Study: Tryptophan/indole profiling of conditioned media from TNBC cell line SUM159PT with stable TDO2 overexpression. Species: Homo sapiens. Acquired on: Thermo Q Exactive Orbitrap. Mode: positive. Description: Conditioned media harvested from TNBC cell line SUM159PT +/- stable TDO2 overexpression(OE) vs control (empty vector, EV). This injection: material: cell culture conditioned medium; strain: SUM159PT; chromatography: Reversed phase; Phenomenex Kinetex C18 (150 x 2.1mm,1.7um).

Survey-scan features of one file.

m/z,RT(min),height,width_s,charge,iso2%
180.904,0.66,2.2e5,5,-,-
481.022,0.66,2.1e5,2,-,-
616.946,0.66,1.6e5,2,-,-
538.980,0.66,1.6e5,2,-,-
116.066,0.66,1.5e5,2,-,-
249.983,0.66,1.4e5,2,-,-
292.156,0.66,1.3e5,3,-,-
438.880,0.66,1.1e5,1,-,-
614.949,0.66,9.8e4,2,-,-
663.108,0.66,9.3e4,2,-,-
498.883,0.66,5.0e4,2,-,-
352.164,0.66,5.3e5,2,-,-
603.203,0.66,2.9e5,3,1,-
501.029,0.66,2.0e5,2,-,-
200.906,0.66,1.6e5,4,-,-
625.185,0.66,1.4e5,3,-,-
438.928,0.66,1.2e5,3,-,-
558.988,0.66,1.2e5,2,-,-
386.158,0.66,9.2e4,2,-,-
106.086,0.66,8.1e4,3,-,-
221.186,0.66,6.9e4,1,-,-
554.845,0.66,6.2e4,1,-,-
556.842,0.66,5.4e4,2,-,-
170.042,0.67,3.9e5,3,-,-
380.969,0.67,3.6e5,3,-,-
441.074,0.67,2.3e5,3,-,-
263.026,0.67,1.3e5,3,-,-
556.991,0.67,1.1e5,2,-,-
372.087,0.67,1.0e5,2,-,-
440.925,0.67,8.8e4,2,-,-
311.982,0.67,8.5e4,3,-,-
583.091,0.67,7.4e4,1,-,-
233.063,0.67,6.4e4,3,-,-
229.048,0.67,4.5e4,2,-,-
136.048,0.67,4.7e5,2,-,-
325.112,0.67,3.8e5,3,1,-
163.060,0.67,3.1e5,3,-,-
220.634,0.67,2.4e5,2,2,-
97.028,0.67,1.6e5,3,-,-
247.059,0.67,1.6e5,2,-,-
183.086,0.67,1.4e5,3,-,-
359.064,0.67,1.3e5,4,-,-
382.966,0.67,1.2e5,2,-,-
204.086,0.67,8.9e4,3,-,-
443.071,0.67,8.6e4,2,-,-
561.033,0.67,7.4e4,2,-,-
219.047,0.67,7.2e4,3,-,-
284.888,0.67,6.7e4,3,-,-
310.998,0.67,6.0e4,2,-,-
440.260,0.67,5.6e4,1,-,-
102.066,0.67,5.2e4,4,-,-
522.987,0.67,5.1e4,1,-,-
183.974,0.67,5.0e4,3,-,-
235.092,0.67,4.5e4,2,-,-
342.847,0.67,4.3e4,3,-,-
182.048,0.67,4.2e4,2,-,-
316.111,0.67,4.0e4,1,-,-
85.028,0.68,4.0e5,3,-,-
145.049,0.68,3.5e5,3,-,-
343.123,0.68,2.7e5,3,1,-
262.906,0.68,2.6e5,4,-,-
127.039,0.68,2.5e5,3,-,-
485.063,0.68,2.1e5,3,-,-
129.066,0.68,1.7e5,4,-,-
227.125,0.68,1.5e5,2,-,-
360.149,0.68,9.6e4,3,-,-
100.988,0.68,8.1e4,4,-,-
158.922,0.68,6.9e4,5,-,-
116.995,0.68,5.8e4,4,-,-
501.005,0.68,5.5e4,2,-,-
129.054,0.68,5.2e4,2,-,-
154.058,0.68,5.1e4,3,-,-
181.008,0.68,5.1e4,3,-,-
555.154,0.68,4.2e4,3,-,-
338.985,0.68,4.2e4,3,-,-
227.063,0.68,3.7e4,3,-,-
175.071,0.68,3.4e4,2,-,-
261.037,0.68,4.1e5,3,1,-
159.051,0.68,1.5e5,3,-,-
225.015,0.68,6.7e4,2,-,-
121.072,0.68,5.9e4,3,-,-
181.033,0.68,4.9e4,3,-,-
420.987,0.68,4.5e4,2,-,-
279.047,0.68,4.1e4,2,-,-
187.071,0.68,3.4e4,2,-,-
205.081,0.69,5.4e4,3,-,-
229.129,0.69,5.2e4,3,-,-
300.991,0.69,3.1e4,2,-,-
214.051,0.70,1.1e5,3,-,-
519.100,0.70,1.0e5,3,-,-
160.097,0.70,4.7e4,4,-,-
162.076,0.70,4.6e4,4,-,-
577.136,0.70,3.6e4,2,-,-
196.961,0.70,2.8e4,5,-,-
138.055,0.70,4.9e4,3,-,-
209.153,0.70,2.0e4,5,-,-
132.102,0.71,4.2e5,2,1,-
120.966,0.71,1.1e5,8,-,-
427.094,0.71,1.0e5,4,-,-
117.068,0.71,8.9e4,4,-,-
437.014,0.71,7.6e4,4,-,-
98.988,0.71,7.1e4,4,-,-
310.113,0.71,6.6e4,4,-,-
541.082,0.71,5.4e4,3,-,-
240.924,0.71,5.4e4,4,-,-
178.071,0.71,4.9e4,5,-,-
449.076,0.71,4.7e4,2,-,-
458.996,0.71,4.7e4,3,-,-
134.027,0.71,4.5e4,4,-,-
276.119,0.71,4.4e4,3,-,-
139.050,0.71,4.2e4,6,-,-
480.978,0.71,3.5e4,2,-,-
98.060,0.71,3.5e4,12,-,-
217.082,0.71,3.0e4,3,-,-
172.152,0.71,2.8e4,12,-,-
223.034,0.71,2.7e4,3,-,-
361.019,0.71,2.6e5,3,1,-
148.133,0.71,1.8e5,2,-,-
415.032,0.71,1.3e5,2,-,-
219.097,0.71,9.5e4,4,-,-
201.087,0.71,5.9e4,4,-,-
418.978,0.71,5.3e4,3,-,-
189.073,0.71,4.6e4,5,-,-
381.985,0.71,4.4e4,4,-,-
332.094,0.71,4.4e4,3,-,-
241.079,0.71,4.2e4,4,-,-
271.089,0.71,4.1e4,5,-,-
231.134,0.71,3.6e4,3,-,-
199.180,0.71,2.1e4,11,-,-
340.802,0.71,2.0e4,3,-,-
476.936,0.71,1.8e4,2,-,-
74.096,0.72,2.4e5,4,-,-
274.187,0.72,6.1e4,3,-,-
201.052,0.72,3.9e4,3,-,-
153.055,0.72,3.2e4,12,-,-
356.164,0.72,3.0e4,1,-,-
71.049,0.72,1.9e4,4,-,-
79.042,0.73,3.2e4,13,-,-
69.070,0.73,2.5e4,11,-,-
355.011,0.73,2.0e4,3,-,-
144.102,0.73,5.7e5,3,1,-
102.128,0.73,2.3e5,7,-,-
192.159,0.73,2.1e5,1,-,-
142.086,0.73,1.0e5,4,-,-
249.108,0.73,7.1e4,5,-,-
194.096,0.73,3.9e4,8,-,-
389.972,0.73,3.0e4,7,-,-
153.091,0.73,2.7e4,12,-,-
347.012,0.73,2.0e4,4,-,-
115.095,0.73,1.8e4,11,-,-
93.021,0.73,1.7e4,4,-,-
171.076,0.74,2.8e5,3,-,-
159.063,0.74,2.4e5,4,-,-
137.081,0.74,1.6e5,5,-,-
158.117,0.74,8.9e4,3,-,-
228.097,0.74,7.9e4,3,-,-
119.070,0.74,6.7e4,5,-,-
145.108,0.74,4.5e4,3,-,-
170.117,0.74,4.2e4,3,-,-
277.127,0.74,3.7e4,5,-,-
217.104,0.74,3.0e4,9,-,-
145.133,0.74,2.4e4,2,-,-
121.040,0.74,2.2e4,3,-,-
79.021,0.74,2.2e4,4,-,-
183.138,0.74,1.6e4,10,-,-
242.077,0.74,1.1e5,3,-,-
261.996,0.74,1.1e5,5,-,-
255.145,0.75,5.0e5,4,1,-
141.066,0.75,2.2e5,5,-,-
194.117,0.75,3.7e4,7,-,-
200.974,0.75,3.0e4,2,-,-
283.978,0.75,2.8e4,3,-,-
175.108,0.76,1.9e5,4,-,-
280.006,0.76,9.2e4,5,-,-
218.124,0.76,5.7e4,3,-,-
252.011,0.76,5.6e4,5,-,-
246.090,0.76,5.4e4,3,-,-
69.045,0.76,5.2e4,12,-,-
197.090,0.76,4.7e4,6,-,-
299.084,0.76,2.7e4,3,-,-
128.118,0.76,2.5e4,8,-,-
113.107,0.76,2.4e4,11,-,-
275.027,0.76,2.2e4,5,-,-
157.086,0.76,2.2e4,7,-,-
190.848,0.76,2.1e4,3,-,-
180.964,0.76,1.8e4,5,-,-
233.871,0.76,1.6e4,2,-,-
74.060,0.76,5.0e5,16,-,-
284.163,0.76,2.0e5,5,-,-
272.171,0.76,1.1e5,2,-,-
84.056,0.76,1.1e5,65,-,-
277.103,0.76,7.6e4,3,-,-
303.022,0.76,5.6e4,5,-,-
202.082,0.76,5.4e4,4,-,-
115.075,0.76,4.7e4,13,-,-
173.916,0.76,4.5e4,5,-,-
119.081,0.76,4.1e4,8,-,-
142.939,0.76,4.1e4,2,-,-
127.075,0.76,3.9e4,5,-,-
161.006,0.76,3.5e4,7,-,-
139.075,0.76,3.0e4,12,-,-
89.071,0.76,3.0e4,11,-,-
111.092,0.76,2.9e4,8,-,-
198.010,0.76,2.8e4,4,-,-
100.087,0.76,2.8e4,11,-,-
175.913,0.76,2.8e4,4,-,-
111.055,0.76,2.7e4,11,-,-
189.888,0.76,2.7e4,4,-,-
214.942,0.76,2.7e4,3,-,-
259.092,0.76,2.5e4,2,-,-
96.044,0.76,2.2e4,11,-,-
157.948,0.76,2.2e4,4,-,-
143.004,0.76,2.2e4,6,-,-
206.820,0.76,2.1e4,2,-,-
171.138,0.76,2.1e4,4,-,-
176.927,0.76,2.0e4,5,-,-
112.076,0.76,2.0e4,8,-,-
190.946,0.76,2.0e4,4,-,-
116.082,0.76,1.9e4,5,-,-
73.028,0.76,1.9e4,2,-,-
213.983,0.77,1.1e5,8,-,-
156.984,0.77,6.6e4,5,-,-
367.991,0.77,5.5e4,11,-,-
141.006,0.77,5.1e4,9,-,-
240.104,0.77,4.8e4,6,-,-
99.013,0.77,3.7e4,6,-,-
164.921,0.77,3.2e4,8,-,-
261.107,0.77,3.2e4,2,-,-
215.979,0.77,2.9e4,11,-,-
229.906,0.77,2.9e4,9,-,-
182.033,0.77,2.9e4,9,-,-
115.957,0.77,2.8e4,7,-,-
170.961,0.77,2.6e4,10,-,-
115.039,0.77,2.4e4,12,-,-
191.956,0.77,2.2e4,6,-,-
177.957,0.77,2.0e4,8,-,-
269.283,0.77,1.9e4,4,-,-
103.095,0.77,1.9e4,7,-,-
217.954,0.77,1.9e4,5,-,-
192.845,0.77,1.7e4,3,-,-
172.956,0.78,5.7e5,10,1,27
173.092,0.78,8.3e4,3,-,-
189.959,0.78,7.2e4,7,-,-
156.102,0.78,5.6e4,3,-,-
166.943,0.78,2.8e4,10,-,-
158.981,0.78,2.7e4,3,-,-
180.950,0.78,2.4e4,9,-,-
133.968,0.78,2.2e4,5,-,-
168.961,0.78,2.2e4,3,-,-
182.947,0.78,2.0e4,6,-,-
350.983,0.78,1.7e4,2,-,-
155.070,0.78,1.7e4,3,-,-
220.794,0.79,1.7e5,2,3,-
131.930,0.79,1.1e5,14,-,-
330.687,0.79,1.0e5,2,-,-
158.081,0.79,3.4e4,8,-,-
153.127,0.79,2.6e4,11,-,-
153.998,0.79,1.7e4,4,-,-
276.106,0.79,3.6e5,2,2,-
354.637,0.79,1.2e5,2,-,-
301.660,0.79,7.2e4,2,-,-
87.055,0.79,4.5e4,10,-,-
126.022,0.79,2.6e4,2,-,-
277.052,0.79,2.5e4,4,-,-
176.953,0.79,1.8e4,8,-,-
303.202,0.80,8.1e4,2,-,-
232.129,0.80,7.7e4,3,-,-
218.984,0.80,6.0e4,7,-,-
126.103,0.80,5.4e4,8,-,-
100.023,0.80,3.6e4,5,-,-
103.087,0.80,3.6e4,11,-,-
65.061,0.80,3.3e4,5,-,-
171.959,0.80,2.3e4,8,-,-
131.053,0.80,1.5e4,3,-,-
152.105,0.81,2.8e5,2,-,-
204.134,0.81,2.7e5,2,-,-
299.036,0.81,9.2e4,2,-,-
94.545,0.81,6.0e4,6,-,-
111.519,0.81,4.3e4,6,-,-
133.927,0.81,3.7e4,11,-,-
131.534,0.81,2.3e4,2,-,-
111.522,0.81,2.2e4,5,-,-
288.948,0.81,2.1e4,6,-,-
198.001,0.81,2.1e4,4,-,-
203.007,0.81,1.9e4,4,-,-
113.017,0.81,1.7e4,4,-,-
143.040,0.81,4.6e5,7,1,28
199.988,0.81,2.0e5,7,-,-
118.122,0.81,1.3e5,3,-,-
338.083,0.81,1.0e5,4,-,-
190.993,0.81,9.2e4,7,-,-
176.013,0.81,7.4e4,8,-,-
171.034,0.81,5.9e4,7,-,-
138.986,0.81,5.5e4,7,-,-
173.030,0.81,4.6e4,7,-,-
190.979,0.81,4.6e4,7,-,-
156.991,0.81,4.4e4,7,-,-
234.956,0.81,4.2e4,7,-,-
100.033,0.81,3.7e4,7,-,-
293.025,0.81,3.7e4,8,-,-
689.211,0.81,3.4e4,3,-,-
195.968,0.81,3.2e4,8,-,-
73.532,0.81,3.0e4,7,-,-
114.971,0.81,2.6e4,6,-,-
238.927,0.81,2.6e4,6,-,-
667.228,0.81,2.4e4,2,-,-
391.283,0.81,2.3e4,11,-,-
164.067,0.81,2.3e4,4,-,-
124.041,0.81,2.3e4,5,-,-
153.993,0.81,1.9e4,4,-,-
210.933,0.81,1.5e4,4,-,-
94.045,0.82,4.9e5,7,-,-
158.003,0.82,4.9e5,7,-,-
82.537,0.82,4.7e5,7,-,-
111.020,0.82,2.7e5,7,-,-
111.039,0.82,2.5e5,6,-,-
185.115,0.82,2.4e5,8,1,-
132.987,0.82,2.4e5,7,-,-
162.998,0.82,1.4e5,7,-,-
278.123,0.82,1.4e5,3,-,-
113.071,0.82,1.3e5,61,-,-
97.514,0.82,9.3e4,7,-,-
269.025,0.82,9.3e4,2,-,-
110.522,0.82,8.9e4,3,-,-
99.014,0.82,7.4e4,2,-,-
167.977,0.82,6.9e4,6,-,-
95.044,0.82,6.6e4,7,-,-
83.037,0.82,6.4e4,7,-,-
235.996,0.82,6.1e4,2,-,-
115.087,0.82,4.0e4,12,-,-
84.960,0.82,3.9e4,8,-,-
112.062,0.82,3.7e4,9,-,-
83.039,0.82,3.3e4,6,-,-
169.545,0.82,3.3e4,2,-,-
94.547,0.82,3.1e4,6,-,-
208.039,0.82,3.1e4,8,-,-
260.112,0.82,2.9e4,4,-,-
90.977,0.82,2.9e4,4,-,-
127.087,0.82,2.8e4,10,-,-
182.029,0.82,2.6e4,6,-,-
82.014,0.82,2.6e4,7,-,-
125.038,0.82,2.4e4,6,-,-
164.136,0.82,2.4e4,10,-,-
146.543,0.82,2.4e4,2,-,-
211.940,0.82,1.9e4,4,-,-
81.045,0.82,1.7e4,2,-,-
176.103,0.82,1.6e4,2,-,-
213.185,0.82,1.6e4,7,-,-
203.114,0.82,7.3e4,2,-,-
259.092,0.82,6.2e4,2,-,-
140.982,0.82,4.1e4,7,-,-
100.011,0.82,3.7e4,6,-,-
132.004,0.82,2.8e4,7,-,-
99.080,0.82,2.2e4,11,-,-
111.541,0.82,2.0e4,5,-,-
171.138,0.82,1.6e4,4,-,-
204.966,0.82,1.6e4,3,-,-
122.547,0.83,1.9e5,4,-,-
178.993,0.83,1.5e5,7,-,-
102.535,0.83,9.3e4,9,-,-
109.022,0.83,6.9e4,6,-,-
187.108,0.83,6.1e4,3,-,-
223.988,0.83,4.8e4,8,-,-
157.011,0.83,4.2e4,3,-,-
224.995,0.83,2.9e4,3,-,-
112.967,0.83,2.9e4,6,-,-
83.063,0.83,2.3e4,6,-,-
131.090,0.83,1.5e4,2,-,-
145.061,0.83,1.5e4,2,-,-
170.117,0.84,2.0e5,2,-,-
186.956,0.84,1.8e5,7,-,-
267.108,0.84,1.6e5,2,-,-
111.984,0.84,6.3e4,6,-,-
200.013,0.84,5.5e4,4,-,-
141.983,0.84,4.8e4,6,-,-
109.522,0.84,4.4e4,7,-,-
172.018,0.84,4.4e4,3,-,-
100.050,0.84,3.2e4,11,-,-
229.974,0.84,2.3e4,2,-,-
157.097,0.84,1.9e4,2,-,-
102.532,0.84,1.4e4,3,-,-
158.961,0.85,5.3e5,7,-,-
120.024,0.85,3.2e5,7,-,-
219.134,0.85,2.8e5,2,-,-
251.100,0.85,2.0e5,2,-,-
149.940,0.85,1.3e5,16,-,-
99.014,0.85,9.2e4,2,-,-
176.972,0.85,8.8e4,7,-,-
467.216,0.85,8.1e4,1,-,-
199.029,0.85,7.0e4,7,-,-
169.977,0.85,6.7e4,7,-,-
150.014,0.85,6.3e4,8,-,-
145.134,0.85,6.3e4,2,-,-
126.972,0.85,6.0e4,7,-,-
213.146,0.85,4.8e4,12,-,-
152.995,0.85,4.7e4,8,-,-
151.937,0.85,4.5e4,10,-,-
116.966,0.85,3.9e4,7,-,-
141.979,0.85,3.9e4,7,-,-
180.990,0.85,3.7e4,5,-,-
